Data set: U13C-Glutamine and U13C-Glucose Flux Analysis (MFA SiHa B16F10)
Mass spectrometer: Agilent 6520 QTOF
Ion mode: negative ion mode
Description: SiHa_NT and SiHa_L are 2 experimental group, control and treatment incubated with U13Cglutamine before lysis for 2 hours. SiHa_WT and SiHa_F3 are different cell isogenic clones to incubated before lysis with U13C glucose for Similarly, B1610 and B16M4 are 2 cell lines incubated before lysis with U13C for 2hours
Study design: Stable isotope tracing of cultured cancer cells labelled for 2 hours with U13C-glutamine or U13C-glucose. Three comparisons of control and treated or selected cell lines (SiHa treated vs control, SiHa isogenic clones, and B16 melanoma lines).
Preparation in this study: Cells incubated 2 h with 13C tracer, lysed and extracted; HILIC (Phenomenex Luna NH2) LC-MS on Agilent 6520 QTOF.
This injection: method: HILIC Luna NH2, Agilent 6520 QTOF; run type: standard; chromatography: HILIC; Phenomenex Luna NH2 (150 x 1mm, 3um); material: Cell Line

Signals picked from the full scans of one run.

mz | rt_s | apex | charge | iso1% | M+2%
312.901 | 698 | 7.6e3 | - | - | -
310.902 | 699 | 3.8e4 | - | - | -
173.958 | 699 | 3.6e3 | - | - | -
551.771 | 700 | 2.6e3 | - | - | -
491.802 | 701 | 4.5e3 | - | - | -
295.890 | 702 | 3.4e3 | - | - | -
370.869 | 704 | 4.4e4 | - | - | -
207.070 | 704 | 2.5e3 | - | - | -
552.776 | 704 | 2.5e3 | - | - | -
293.892 | 705 | 2.0e4 | - | - | -
354.857 | 705 | 8.1e3 | - | - | -
371.869 | 708 | 1.2e4 | - | - | -
292.892 | 709 | 9.3e4 | - | - | -
352.859 | 710 | 3.4e4 | - | - | -
257.071 | 713 | 5.1e3 | - | - | -
257.072 | 717 | 5.2e3 | - | - | -
372.867 | 718 | 1.0e4 | - | - | -
628.747 | 719 | 2.8e3 | - | - | -
286.912 | 720 | 2.9e3 | - | - | -
414.829 | 726 | 4.3e3 | - | - | -
293.180 | 728 | 5.3e3 | - | - | -
267.147 | 733 | 3.6e3 | - | - | -
316.928 | 734 | 2.9e3 | - | - | -
295.160 | 743 | 4.2e3 | 1 | 19 | -
414.830 | 745 | 4.4e3 | - | - | -
552.777 | 748 | 2.9e3 | - | - | -
271.086 | 753 | 3.7e3 | - | - | -
258.922 | 754 | 2.6e3 | - | - | -
551.772 | 757 | 2.8e3 | - | - | -
413.826 | 758 | 4.9e3 | - | - | -
311.902 | 760 | 8.9e3 | - | - | -
498.313 | 766 | 2.9e3 | - | - | -
295.162 | 776 | 3.7e3 | - | - | -
258.924 | 777 | 2.9e3 | - | - | -
335.904 | 779 | 2.9e3 | - | - | -
363.826 | 786 | 3.0e3 | - | - | -
276.879 | 786 | 2.6e3 | - | - | -
275.881 | 787 | 3.3e3 | - | - | -
514.334 | 790 | 3.4e3 | - | - | -
550.769 | 793 | 5.8e3 | - | - | -
517.092 | 793 | 3.3e3 | 1 | 30 | -
214.914 | 794 | 4.6e3 | - | - | -
471.297 | 798 | 1.6e4 | - | - | -
136.937 | 798 | 4.3e3 | - | - | -
414.825 | 798 | 4.0e3 | - | - | -
414.867 | 798 | 2.5e3 | - | - | -
337.899 | 801 | 3.5e3 | - | - | -
513.308 | 805 | 2.9e3 | - | - | -
439.115 | 806 | 3.0e3 | - | - | -
414.836 | 811 | 3.6e3 | - | - | -
256.961 | 814 | 3.5e3 | - | - | -
293.179 | 819 | 3.5e3 | - | - | -
472.299 | 820 | 4.9e3 | - | - | -
335.904 | 823 | 3.2e3 | - | - | -
233.925 | 825 | 9.9e3 | - | - | -
258.922 | 825 | 3.1e3 | - | - | -
154.947 | 826 | 1.2e4 | - | - | -
492.801 | 826 | 3.3e3 | 1 | 43 | -
363.825 | 826 | 2.7e3 | - | - | -
196.904 | 830 | 3.7e3 | - | - | -
256.959 | 830 | 3.2e3 | - | - | -
513.304 | 830 | 2.9e3 | - | - | -
337.899 | 834 | 3.4e3 | - | - | -
514.338 | 835 | 3.0e3 | - | - | -
232.925 | 838 | 6.0e4 | - | - | -
172.958 | 838 | 2.7e4 | - | - | -
335.902 | 838 | 3.1e3 | - | - | -
490.803 | 839 | 1.0e4 | - | - | -
498.315 | 841 | 2.7e3 | - | - | -
517.091 | 844 | 2.8e3 | - | - | -
335.904 | 847 | 3.4e3 | - | - | -
514.334 | 848 | 3.3e3 | - | - | -
513.307 | 849 | 2.5e3 | - | - | -
234.923 | 851 | 8.4e3 | - | - | -
338.897 | 852 | 3.1e3 | - | - | -
475.843 | 852 | 2.8e3 | - | - | -
274.881 | 853 | 1.2e4 | - | - | -
414.824 | 853 | 3.6e3 | - | - | -
414.869 | 853 | 2.8e3 | 1 | 33 | -
336.899 | 854 | 1.4e4 | - | - | -
491.805 | 857 | 3.5e3 | - | - | -
286.912 | 858 | 5.0e3 | - | - | -
353.858 | 860 | 8.1e3 | - | - | -
397.866 | 860 | 3.0e3 | - | - | -
276.880 | 862 | 2.6e3 | - | - | -
293.179 | 864 | 2.8e3 | - | - | -
552.786 | 865 | 2.6e3 | - | - | -
413.827 | 880 | 4.0e3 | - | - | -
514.340 | 880 | 2.6e3 | - | - | -
432.831 | 882 | 3.2e3 | - | - | -
352.859 | 884 | 2.5e4 | - | - | -
337.899 | 888 | 3.7e3 | - | - | -
491.799 | 888 | 3.2e3 | - | - | -
390.966 | 889 | 3.0e3 | - | - | -
271.084 | 890 | 2.5e3 | - | - | -
293.890 | 894 | 1.5e4 | - | - | -
414.826 | 900 | 3.2e3 | - | - | -
295.159 | 902 | 2.7e3 | - | - | -
271.086 | 904 | 2.7e3 | - | - | -
330.996 | 906 | 2.6e3 | - | - | -
456.833 | 907 | 2.9e3 | - | - | -
432.836 | 908 | 3.2e3 | - | - | -
372.867 | 913 | 7.9e3 | - | - | -
414.824 | 916 | 3.2e3 | - | - | -
414.869 | 916 | 2.7e3 | - | - | -
338.896 | 916 | 2.6e3 | - | - | -
432.831 | 920 | 3.4e3 | 1 | 25 | 19
258.923 | 921 | 3.1e3 | 1 | 21 | -
514.335 | 924 | 2.8e3 | - | - | -
395.871 | 924 | 2.8e3 | - | - | -
397.866 | 930 | 3.2e3 | - | - | -
432.834 | 931 | 3.5e3 | 1 | 30 | -
534.810 | 933 | 5.4e3 | - | - | -
396.866 | 935 | 9.8e3 | - | - | -
257.072 | 936 | 3.0e3 | 1 | 19 | -
258.921 | 936 | 2.9e3 | - | - | -
414.824 | 944 | 3.5e3 | - | - | -
293.180 | 945 | 3.1e3 | 1 | 23 | -
312.986 | 950 | 3.3e3 | - | - | -
258.922 | 952 | 3.5e3 | - | - | -
336.899 | 956 | 1.5e4 | - | - | -
472.299 | 959 | 4.1e3 | - | - | -
474.843 | 978 | 7.1e3 | - | - | -
128.036 | 982 | 2.7e3 | - | - | -
335.903 | 983 | 3.9e3 | - | - | -
234.923 | 989 | 7.8e3 | - | - | -
414.874 | 990 | 2.6e3 | - | - | -
338.897 | 991 | 2.9e3 | - | - | -
472.303 | 1000 | 3.6e3 | - | - | -
414.852 | 1005 | 2.9e3 | - | - | -
370.869 | 1006 | 2.6e4 | - | - | -
474.841 | 1006 | 6.4e3 | - | - | -
414.824 | 1006 | 3.2e3 | - | - | -
412.825 | 1008 | 9.0e3 | - | - | -
337.899 | 1008 | 4.1e3 | - | - | -
286.912 | 1009 | 8.1e3 | - | - | -
534.809 | 1017 | 4.7e3 | - | - | -
335.901 | 1018 | 3.4e3 | - | - | -
968.006 | 1020 | 2.7e3 | - | - | -
338.897 | 1026 | 2.9e3 | - | - | -
354.856 | 1029 | 4.7e3 | - | - | -
397.865 | 1029 | 2.8e3 | - | - | -
335.902 | 1032 | 3.4e3 | - | - | -
174.958 | 1038 | 3.3e3 | - | - | -
414.852 | 1041 | 2.7e3 | - | - | -
491.802 | 1043 | 2.7e3 | - | - | -
397.868 | 1045 | 2.6e3 | - | - | -
474.846 | 1051 | 6.4e3 | - | - | -
354.854 | 1053 | 3.7e3 | - | - | -
258.922 | 1054 | 3.2e3 | - | - | -
534.806 | 1056 | 4.0e3 | - | - | -
497.313 | 1057 | 6.4e3 | - | - | -
430.834 | 1058 | 7.9e3 | - | - | -
234.922 | 1059 | 7.0e3 | - | - | -
414.855 | 1059 | 2.7e3 | - | - | -
311.904 | 1060 | 5.4e3 | - | - | -
311.900 | 1061 | 5.1e3 | - | - | -
398.864 | 1064 | 2.5e3 | - | - | -
430.836 | 1065 | 7.9e3 | - | - | -
312.988 | 1067 | 3.0e3 | - | - | -
491.802 | 1070 | 2.6e3 | - | - | -
265.148 | 1073 | 6.9e3 | - | - | -
534.810 | 1074 | 4.3e3 | 1 | 45 | -
353.858 | 1078 | 4.7e3 | - | - | -
288.910 | 1079 | 4.6e3 | - | - | -
396.866 | 1084 | 8.2e3 | - | - | -
472.299 | 1089 | 3.5e3 | - | - | -
474.843 | 1090 | 6.2e3 | - | - | -
274.881 | 1096 | 7.7e3 | - | - | -
364.889 | 1096 | 5.1e3 | - | - | -
288.912 | 1097 | 4.3e3 | - | - | -
354.857 | 1097 | 3.7e3 | 1 | 25 | -
311.902 | 1098 | 5.6e3 | - | - | -
208.935 | 1099 | 3.6e3 | - | - | -
335.903 | 1102 | 3.7e3 | - | - | -
293.892 | 1103 | 1.1e4 | - | - | -
234.923 | 1105 | 7.2e3 | - | - | -
955.974 | 1107 | 4.0e3 | - | - | -
258.920 | 1133 | 3.1e3 | - | - | -
337.899 | 1134 | 3.2e3 | - | - | -
371.869 | 1135 | 5.2e3 | - | - | -
364.890 | 1148 | 5.6e3 | - | - | -
258.922 | 1149 | 3.9e3 | - | - | -
366.887 | 1172 | 2.8e3 | - | - | -
338.898 | 1173 | 2.7e3 | - | - | -
337.896 | 1174 | 3.1e3 | - | - | -
288.910 | 1175 | 5.1e3 | - | - | -
286.912 | 1194 | 1.1e4 | - | - | -
208.935 | 1209 | 4.1e3 | - | - | -
497.312 | 1223 | 5.3e3 | - | - | -
353.861 | 1233 | 3.0e3 | - | - | -
286.914 | 1234 | 9.7e3 | - | - | -
294.890 | 1235 | 7.5e3 | 1 | 18 | -
258.922 | 1239 | 3.5e3 | - | - | -
372.864 | 1240 | 3.7e3 | - | - | -
335.899 | 1240 | 2.8e3 | - | - | -
370.870 | 1243 | 1.5e4 | - | - | -
474.840 | 1245 | 4.6e3 | - | - | -
805.988 | 1251 | 5.5e3 | 1 | 23 | -
233.925 | 1256 | 8.5e3 | - | - | -
354.857 | 1256 | 2.5e3 | - | - | -
292.892 | 1261 | 3.9e4 | - | - | -
472.300 | 1261 | 2.6e3 | - | - | -
474.845 | 1263 | 4.6e3 | - | - | -
337.899 | 1263 | 3.1e3 | - | - | -
372.870 | 1264 | 3.2e3 | - | - | -
497.312 | 1268 | 5.2e3 | - | - | -
312.900 | 1268 | 3.8e3 | - | - | -
364.886 | 1269 | 4.1e3 | - | - | -
372.866 | 1269 | 3.5e3 | 1 | 20 | -
196.905 | 1270 | 2.7e3 | - | - | -
490.803 | 1271 | 5.0e3 | - | - | -
396.864 | 1272 | 6.4e3 | 1 | 35 | -
214.914 | 1272 | 3.6e3 | - | - | -
396.868 | 1277 | 5.8e3 | - | - | -
335.906 | 1280 | 3.0e3 | - | - | -
472.294 | 1281 | 2.5e3 | - | - | -
364.890 | 1283 | 4.7e3 | - | - | -
412.826 | 1286 | 5.9e3 | - | - | -
353.857 | 1287 | 3.2e3 | - | - | -
370.866 | 1288 | 1.4e4 | - | - | -
430.831 | 1288 | 5.8e3 | - | - | -
497.307 | 1288 | 4.9e3 | - | - | -
208.933 | 1288 | 2.8e3 | - | - | -
354.854 | 1289 | 2.6e3 | - | - | -
258.919 | 1294 | 3.1e3 | - | - | -
431.836 | 1297 | 2.5e3 | - | - | -
497.314 | 1298 | 4.9e3 | - | - | -
955.974 | 1304 | 3.7e3 | - | - | -
208.935 | 1307 | 3.5e3 | - | - | -
336.899 | 1311 | 1.1e4 | - | - | -
292.892 | 1313 | 3.6e4 | - | - | -
312.901 | 1314 | 3.7e3 | 1 | 16 | -
354.860 | 1314 | 2.5e3 | - | - | -
311.902 | 1315 | 4.0e3 | - | - | -
258.923 | 1315 | 4.0e3 | - | - | -
354.856 | 1317 | 2.7e3 | - | - | -
372.868 | 1322 | 3.7e3 | - | - | -
234.923 | 1327 | 6.2e3 | - | - | -
371.871 | 1327 | 3.7e3 | - | - | -
472.299 | 1327 | 2.6e3 | - | - | -
293.889 | 1342 | 7.0e3 | - | - | -
490.806 | 1347 | 5.0e3 | - | - | -
372.865 | 1358 | 3.3e3 | - | - | -
208.934 | 1358 | 2.9e3 | - | - | -
550.766 | 1362 | 3.0e3 | - | - | -
471.296 | 1364 | 8.1e3 | - | - | -
966.004 | 1375 | 6.4e4 | 1 | 22 | 5
805.986 | 1375 | 6.5e3 | 1 | 24 | -
371.868 | 1375 | 5.0e3 | - | - | -
214.914 | 1375 | 3.1e3 | - | - | -
286.912 | 1376 | 7.6e3 | - | - | -
352.858 | 1379 | 1.2e4 | - | - | -
196.904 | 1379 | 2.6e3 | - | - | -
311.902 | 1381 | 4.2e3 | - | - | -
274.881 | 1382 | 6.2e3 | - | - | -
293.892 | 1385 | 8.2e3 | - | - | -
294.890 | 1386 | 7.5e3 | - | - | -
208.935 | 1386 | 3.0e3 | - | - | -
471.299 | 1387 | 8.2e3 | - | - | -
288.909 | 1387 | 3.5e3 | - | - | -
354.856 | 1388 | 3.1e3 | - | - | -
292.892 | 1389 | 3.9e4 | - | - | -
474.842 | 1389 | 5.2e3 | - | - | -
258.922 | 1389 | 3.6e3 | - | - | -
136.937 | 1390 | 3.2e3 | - | - | -
233.924 | 1397 | 7.6e3 | - | - | -
497.312 | 1399 | 4.6e3 | - | - | -
234.923 | 1403 | 6.5e3 | 1 | 13 | -
293.889 | 1408 | 8.3e3 | - | - | -
336.899 | 1409 | 1.1e4 | - | - | -
497.307 | 1410 | 4.4e3 | - | - | -
258.920 | 1410 | 3.5e3 | - | - | -
396.866 | 1411 | 6.4e3 | - | - | -
312.896 | 1413 | 3.0e3 | - | - | -
966.002 | 1418 | 5.4e4 | - | - | -
955.965 | 1418 | 3.7e3 | - | - | -
214.914 | 1421 | 3.3e3 | - | - | -
372.867 | 1423 | 4.0e3 | - | - | -
258.923 | 1424 | 3.3e3 | - | - | -
353.858 | 1426 | 3.6e3 | - | - | -
471.295 | 1428 | 7.2e3 | - | - | -
312.900 | 1430 | 3.7e3 | - | - | -
288.910 | 1432 | 2.9e3 | - | - | -
258.922 | 1442 | 3.5e3 | - | - | -
550.769 | 1447 | 3.4e3 | - | - | -
966.993 | 1448 | 1.1e4 | - | - | -
258.919 | 1448 | 3.2e3 | - | - | -
805.980 | 1450 | 4.8e3 | - | - | -
965.993 | 1451 | 5.4e4 | - | - | -
292.889 | 1451 | 3.6e4 | - | - | -
286.909 | 1453 | 5.6e3 | - | - | -
335.902 | 1456 | 3.0e3 | - | - | -
214.912 | 1458 | 2.5e3 | - | - | -
471.300 | 1459 | 7.2e3 | - | - | -
371.869 | 1459 | 4.5e3 | - | - | -
430.835 | 1460 | 7.0e3 | - | - | -
370.869 | 1462 | 1.6e4 | - | - | -
805.992 | 1462 | 5.1e3 | - | - | -
396.866 | 1464 | 7.7e3 | - | - | -
966.005 | 1468 | 5.1e4 | - | - | -
805.987 | 1468 | 5.1e3 | 1 | 21 | -
955.976 | 1468 | 3.8e3 | - | - | -
471.298 | 1475 | 7.0e3 | - | - | -
471.293 | 1479 | 6.9e3 | - | - | -
371.866 | 1479 | 4.1e3 | - | - | -
965.997 | 1480 | 4.5e4 | 1 | 22 | -
396.863 | 1480 | 7.7e3 | - | - | -
352.856 | 1481 | 1.2e4 | - | - | -
311.900 | 1481 | 3.9e3 | - | - | -
337.897 | 1481 | 3.0e3 | - | - | -
364.887 | 1481 | 2.5e3 | - | - | -
310.900 | 1483 | 1.6e4 | - | - | -
372.864 | 1484 | 4.0e3 | - | - | -
294.891 | 1491 | 6.9e3 | - | - | -
966.002 | 1492 | 5.4e4 | - | - | -
274.881 | 1492 | 6.3e3 | - | - | -
364.891 | 1492 | 2.8e3 | - | - | -
292.892 | 1494 | 4.2e4 | 1 | 20 | -
364.889 | 1494 | 2.6e3 | - | - | -
310.902 | 1495 | 1.9e4 | 1 | 21 | -
352.858 | 1495 | 1.4e4 | - | - | -
336.899 | 1495 | 1.3e4 | - | - | -
412.825 | 1495 | 8.5e3 | - | - | -
234.923 | 1495 | 6.6e3 | - | - | -
335.902 | 1495 | 3.6e3 | - | - | -
414.855 | 1495 | 2.9e3 | - | - | -
491.802 | 1495 | 2.6e3 | - | - | -
196.904 | 1496 | 2.7e3 | - | - | -
432.836 | 1496 | 2.6e3 | - | - | -
430.835 | 1498 | 8.5e3 | - | - | -
258.921 | 1498 | 4.0e3 | - | - | -
354.858 | 1498 | 2.9e3 | - | - | -
293.891 | 1499 | 8.3e3 | - | - | -
372.868 | 1499 | 4.2e3 | - | - | -
474.843 | 1500 | 7.4e3 | - | - | -
550.770 | 1500 | 4.0e3 | - | - | -
233.925 | 1507 | 7.1e3 | - | - | -
474.841 | 1509 | 6.7e3 | - | - | -
338.897 | 1509 | 2.8e3 | - | - | -
234.925 | 1511 | 6.3e3 | - | - | -
431.836 | 1515 | 2.9e3 | - | - | -
353.858 | 1518 | 4.0e3 | - | - | -
414.859 | 1518 | 2.8e3 | - | - | -
354.856 | 1521 | 3.3e3 | - | - | -
370.869 | 1524 | 1.7e4 | 1 | 28 | -
413.829 | 1524 | 2.7e3 | - | - | -
967.005 | 1527 | 1.2e4 | 1 | 21 | -
372.864 | 1527 | 3.9e3 | - | - | -
475.843 | 1528 | 3.1e3 | - | - | -
352.862 | 1530 | 1.2e4 | - | - | -
534.810 | 1530 | 5.3e3 | - | - | -
414.860 | 1530 | 3.0e3 | - | - | -
335.905 | 1531 | 3.1e3 | - | - | -
413.826 | 1539 | 3.3e3 | - | - | -
257.071 | 1548 | 2.8e3 | - | - | -
294.889 | 1550 | 6.9e3 | - | - | -
214.913 | 1550 | 2.6e3 | - | - | -
397.866 | 1552 | 3.2e3 | - | - | -
475.842 | 1553 | 3.1e3 | - | - | -
395.870 | 1554 | 2.6e3 | - | - | -
471.294 | 1555 | 6.2e3 | - | - | -
534.809 | 1556 | 6.1e3 | - | - | -
214.915 | 1559 | 2.7e3 | - | - | -
311.901 | 1560 | 4.4e3 | - | - | -
335.902 | 1560 | 3.5e3 | - | - | -
471.297 | 1562 | 6.0e3 | - | - | -
258.922 | 1562 | 4.2e3 | - | - | -
456.832 | 1562 | 3.3e3 | - | - | -
550.771 | 1563 | 3.7e3 | - | - | -
173.958 | 1563 | 3.2e3 | - | - | -
413.826 | 1563 | 2.6e3 | - | - | -
174.956 | 1564 | 2.9e3 | - | - | -
476.840 | 1565 | 2.5e3 | - | - | -
338.897 | 1567 | 3.0e3 | - | - | -
431.833 | 1568 | 2.8e3 | - | - | -
398.865 | 1568 | 2.6e3 | - | - | -
372.867 | 1569 | 3.9e3 | - | - | -
490.802 | 1570 | 6.9e3 | - | - | -
337.899 | 1570 | 3.6e3 | - | - | -
474.842 | 1571 | 8.4e3 | - | - | -
312.902 | 1571 | 3.3e3 | - | - | -
233.925 | 1572 | 6.9e3 | - | - | -
430.835 | 1574 | 7.9e3 | - | - | -
414.861 | 1576 | 3.2e3 | - | - | -
364.889 | 1577 | 2.5e3 | - | - | -
966.003 | 1578 | 5.1e4 | - | - | -
474.841 | 1579 | 7.9e3 | - | - | -
234.923 | 1579 | 5.5e3 | - | - | -
474.844 | 1583 | 7.3e3 | - | - | -
274.882 | 1583 | 5.3e3 | - | - | -
550.772 | 1583 | 3.4e3 | 1 | 52 | -
311.904 | 1584 | 3.4e3 | - | - | -
310.903 | 1587 | 1.6e4 | - | - | -
412.826 | 1588 | 6.6e3 | - | - | -
414.861 | 1588 | 2.7e3 | - | - | -
352.863 | 1589 | 9.9e3 | - | - | -
430.840 | 1594 | 6.2e3 | - | - | -
294.893 | 1594 | 5.1e3 | - | - | -
364.892 | 1599 | 3.0e3 | - | - | -
